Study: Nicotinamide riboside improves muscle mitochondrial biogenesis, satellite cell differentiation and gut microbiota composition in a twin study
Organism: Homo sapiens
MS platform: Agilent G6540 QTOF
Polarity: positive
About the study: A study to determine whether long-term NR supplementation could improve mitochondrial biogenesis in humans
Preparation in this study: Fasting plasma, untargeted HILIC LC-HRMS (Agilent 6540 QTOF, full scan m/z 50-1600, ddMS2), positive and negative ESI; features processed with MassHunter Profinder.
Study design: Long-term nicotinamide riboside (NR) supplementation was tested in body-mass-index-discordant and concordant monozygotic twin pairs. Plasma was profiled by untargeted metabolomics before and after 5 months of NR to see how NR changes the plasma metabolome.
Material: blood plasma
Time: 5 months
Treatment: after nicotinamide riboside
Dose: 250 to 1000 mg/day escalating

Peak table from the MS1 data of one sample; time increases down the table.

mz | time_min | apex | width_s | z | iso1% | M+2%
150.113 | 9.64 | 4.1e2 | 6 | - | - | -
157.170 | 9.64 | 4.0e2 | 11 | - | - | -
111.056 | 9.65 | 6.3e2 | 6 | - | - | -
322.286 | 9.65 | 5.1e2 | 4 | - | - | -
211.087 | 9.65 | 4.9e2 | 4 | - | - | -
89.059 | 9.66 | 4.8e2 | 4 | - | - | -
103.050 | 9.67 | 7.5e2 | 9 | - | - | -
393.290 | 9.67 | 5.1e2 | 4 | - | - | -
350.326 | 9.67 | 4.5e2 | 6 | - | - | -
336.326 | 9.68 | 5.9e2 | 13 | - | - | -
199.130 | 9.68 | 4.7e2 | 3 | - | - | -
251.185 | 9.69 | 3.8e2 | 9 | - | - | -
496.419 | 9.70 | 7.3e2 | 6 | - | - | -
208.136 | 9.71 | 4.8e2 | 5 | - | - | -
239.081 | 9.71 | 4.0e2 | 6 | - | - | -
239.149 | 9.73 | 7.5e2 | 2 | - | - | -
289.292 | 9.73 | 4.7e2 | 18 | - | - | -
295.214 | 9.73 | 4.1e2 | 5 | - | - | -
178.122 | 9.74 | 3.7e2 | 10 | - | - | -
114.091 | 9.75 | 4.1e2 | 5 | - | - | -
222.113 | 9.76 | 1.3e3 | 31 | - | - | -
165.112 | 9.78 | 6.5e2 | 10 | - | - | -
658.510 | 9.78 | 3.7e2 | 6 | - | - | -
384.347 | 9.79 | 1.0e3 | 10 | - | - | -
419.313 | 9.79 | 4.4e2 | 8 | - | - | -
382.381 | 9.80 | 8.9e2 | 5 | - | - | -
226.179 | 9.80 | 6.1e2 | 13 | - | - | -
428.335 | 9.80 | 4.5e2 | 16 | - | - | -
209.136 | 9.80 | 3.9e2 | 6 | - | - | -
109.076 | 9.81 | 1.1e3 | 4 | - | - | -
316.320 | 9.81 | 5.3e2 | 7 | - | - | -
244.192 | 9.82 | 7.3e2 | 10 | - | - | -
193.146 | 9.82 | 5.6e2 | 4 | - | - | -
218.984 | 9.82 | 5.6e2 | 13 | - | - | -
372.347 | 9.82 | 4.2e2 | 15 | - | - | -
226.159 | 9.83 | 5.1e2 | 6 | - | - | -
166.122 | 9.84 | 4.8e2 | 10 | - | - | -
496.419 | 9.84 | 4.6e2 | 5 | - | - | -
308.293 | 9.84 | 4.4e2 | 14 | - | - | -
136.931 | 9.84 | 3.8e2 | 10 | - | - | -
